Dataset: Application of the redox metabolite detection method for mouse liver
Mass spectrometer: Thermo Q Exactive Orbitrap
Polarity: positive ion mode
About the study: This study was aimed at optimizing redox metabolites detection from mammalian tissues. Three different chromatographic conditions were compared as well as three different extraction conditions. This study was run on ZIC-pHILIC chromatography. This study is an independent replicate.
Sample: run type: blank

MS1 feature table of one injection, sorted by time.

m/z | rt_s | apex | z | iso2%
111.117 | 1075 | 1.9e4 | - | -
453.875 | 1075 | 1.7e4 | - | -
155.047 | 1075 | 1.6e4 | - | -
157.076 | 1075 | 1.3e4 | - | -
139.087 | 1075 | 1.1e4 | - | -
322.295 | 1076 | 2.5e4 | - | -
155.070 | 1076 | 1.2e4 | - | -
156.991 | 1078 | 1.5e4 | - | -
126.066 | 1078 | 1.3e4 | - | -
152.107 | 1079 | 2.1e4 | - | -
162.099 | 1079 | 1.9e4 | - | -
269.004 | 1079 | 1.8e4 | - | -
121.101 | 1079 | 1.6e4 | - | -
275.164 | 1079 | 1.2e4 | - | -
539.163 | 1081 | 1.6e4 | - | -
370.982 | 1081 | 1.1e4 | - | -
359.922 | 1084 | 2.3e4 | - | -
213.185 | 1084 | 2.2e4 | - | -
179.128 | 1084 | 1.9e4 | - | -
686.200 | 1084 | 1.6e4 | - | -
155.990 | 1085 | 2.5e4 | - | -
760.218 | 1085 | 1.6e4 | - | -
400.350 | 1085 | 1.3e4 | - | -
211.096 | 1085 | 1.3e4 | - | -
214.939 | 1087 | 1.9e4 | - | -
116.002 | 1087 | 1.9e4 | - | -
374.866 | 1087 | 1.9e4 | - | -
99.055 | 1087 | 1.9e4 | - | -
247.226 | 1087 | 1.9e4 | - | -
195.138 | 1087 | 1.6e4 | - | -
708.487 | 1087 | 1.6e4 | - | -
149.096 | 1087 | 1.5e4 | - | -
832.238 | 1087 | 1.4e4 | - | -
155.154 | 1087 | 1.3e4 | - | -
188.942 | 1087 | 1.2e4 | - | -
125.037 | 1088 | 2.3e4 | - | -
234.134 | 1088 | 1.9e4 | - | -
305.268 | 1088 | 1.7e4 | - | -
170.925 | 1088 | 1.3e4 | - | -
353.917 | 1088 | 1.3e4 | - | -
